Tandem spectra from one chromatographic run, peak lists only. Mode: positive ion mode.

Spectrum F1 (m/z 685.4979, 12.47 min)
107.0698(11%)
158.9698(13%)
226.1547(20%)
294.9420(13%)
295.2698(12%)
317.2158(11%)
339.2999(12%)
346.2183(15%)
358.2453(11%)
413.2573(10%)
430.7165(12%)
478.5199(11%)
497.5506(11%)
550.2796(11%)
617.5090(100%)
618.5159(47%)
619.5176(11%)
635.1503(11%)

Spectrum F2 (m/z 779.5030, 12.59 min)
176.9923(19%)
184.0708(13%)
194.1165(14%)
258.2544(15%)
271.2619(20%)
272.1620(14%)
274.1760(40%)
283.2627(48%)
401.2483(15%)
509.5591(13%)
522.6034(20%)
523.5410(15%)
597.4713(19%)
619.5139(13%)
643.5237(100%)
643.6207(16%)
644.5239(27%)
662.6754(14%)

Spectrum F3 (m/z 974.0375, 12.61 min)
117.0889(6%)
124.1172(5%)
158.9653(5%)
191.0604(6%)
216.9213(16%)
226.9519(5%)
466.4991(96%)
467.5031(58%)
467.5517(6%)
468.5049(12%)
508.5456(100%)
508.6048(19%)
509.5497(36%)
510.5603(16%)
618.5009(5%)
739.5543(5%)
850.6777(6%)
906.7843(6%)

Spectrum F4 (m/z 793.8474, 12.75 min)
197.0802(10%)
224.0677(9%)
244.1669(9%)
264.2917(8%)
284.1725(14%)
286.1783(47%)
286.2718(20%)
287.1807(30%)
288.1959(74%)
289.2001(22%)
398.2322(10%)
427.1115(10%)
508.5453(100%)
508.6054(15%)
509.5488(56%)
520.2538(9%)
522.6077(9%)
523.5961(8%)

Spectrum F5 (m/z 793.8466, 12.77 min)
141.9864(9%)
164.0077(16%)
171.9228(8%)
172.0479(9%)
198.8700(11%)
216.9283(21%)
284.1644(24%)
285.1683(17%)
286.1796(95%)
286.2313(9%)
287.1818(17%)
288.1973(63%)
288.2628(8%)
289.1990(20%)
508.5468(100%)
509.5498(21%)
510.5569(12%)
511.5535(9%)

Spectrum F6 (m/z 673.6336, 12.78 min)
124.0878(17%)
125.0687(25%)
164.1163(9%)
166.0969(100%)
167.0758(9%)
167.0962(10%)
177.1114(14%)
216.9131(10%)
251.1833(9%)
287.1569(9%)
325.2775(9%)
346.9704(10%)
369.1749(11%)
540.3152(9%)
546.9288(10%)
617.5095(15%)
670.6125(17%)
671.6099(17%)

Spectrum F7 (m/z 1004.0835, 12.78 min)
216.9249(4%)
494.5656(13%)
495.5670(7%)
496.0720(5%)
496.5451(100%)
497.5487(35%)
498.5509(10%)
508.5410(6%)
811.6773(4%)

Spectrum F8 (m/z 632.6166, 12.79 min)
111.0935(5%)
123.0928(22%)
124.0868(100%)
125.0825(27%)
134.0890(5%)
177.1167(6%)
183.2077(5%)
255.2447(5%)
259.1273(7%)
282.3102(8%)
296.3304(5%)
509.5429(6%)
510.5874(5%)
530.5276(8%)
562.1366(5%)
591.5328(5%)
630.5806(6%)
632.6132(21%)

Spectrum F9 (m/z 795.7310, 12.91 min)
130.1591(8%)
136.0525(9%)
173.0766(8%)
200.0771(8%)
203.0260(7%)
260.1655(9%)
286.1800(54%)
287.1863(27%)
288.1962(100%)
289.2021(28%)
290.1600(11%)
292.8672(8%)
293.2041(13%)
508.5466(55%)
508.6081(8%)
509.5471(33%)
673.6346(9%)
715.9011(9%)

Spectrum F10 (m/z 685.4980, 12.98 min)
137.1047(14%)
140.1424(14%)
175.9676(17%)
176.1211(15%)
211.1146(17%)
250.2513(14%)
276.1682(15%)
284.0592(14%)
299.2077(16%)
392.8984(14%)
407.2025(16%)
427.3860(15%)
459.3834(15%)
539.7878(15%)
547.4720(18%)
617.5153(100%)
617.6506(15%)
618.5161(58%)

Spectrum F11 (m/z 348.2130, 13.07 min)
147.8340(6%)
148.0878(41%)
149.0934(10%)
166.0955(12%)
166.1211(6%)
171.0505(7%)
188.0904(6%)
189.1099(8%)
201.1270(6%)
205.1243(7%)
230.1393(100%)
231.1422(16%)
247.1556(8%)
248.1536(7%)
249.1555(7%)
307.1751(8%)
311.1349(8%)
346.2038(8%)

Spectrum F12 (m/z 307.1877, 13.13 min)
124.0854(14%)
125.0769(15%)
135.0941(15%)
145.0700(17%)
148.0888(14%)
155.0866(12%)
165.1126(100%)
166.0966(61%)
167.1217(23%)
206.1275(12%)
207.1230(72%)
208.1329(13%)
212.2365(12%)
223.0863(13%)
249.1330(13%)
251.1094(12%)
266.2789(14%)
273.1341(14%)

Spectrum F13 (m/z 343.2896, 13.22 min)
80.8978(10%)
133.0849(8%)
172.0921(8%)
182.0122(10%)
183.1698(8%)
184.0754(31%)
184.0992(9%)
203.9760(8%)
229.0008(9%)
240.2322(100%)
241.2385(15%)
261.2015(9%)
264.2694(16%)
275.0662(8%)
275.1223(8%)
283.1835(11%)
286.8233(9%)
341.1817(8%)

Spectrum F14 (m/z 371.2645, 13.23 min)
76.0265(15%)
124.0868(71%)
169.2072(17%)
177.1642(13%)
180.9536(19%)
256.2680(14%)
257.1024(15%)
257.1570(15%)
258.0467(13%)
264.2705(22%)
266.0652(14%)
267.0063(13%)
268.2610(100%)
270.2642(20%)
289.7494(18%)
309.1293(13%)
314.1818(32%)
371.2621(26%)

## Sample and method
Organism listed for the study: Pseudomonas aeruginosa group
MS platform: maXis
This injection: health: cystic fibrosis; material: sputum culture in artificial CF medium; setting: pH 7
Title: WinCF pH Experiments
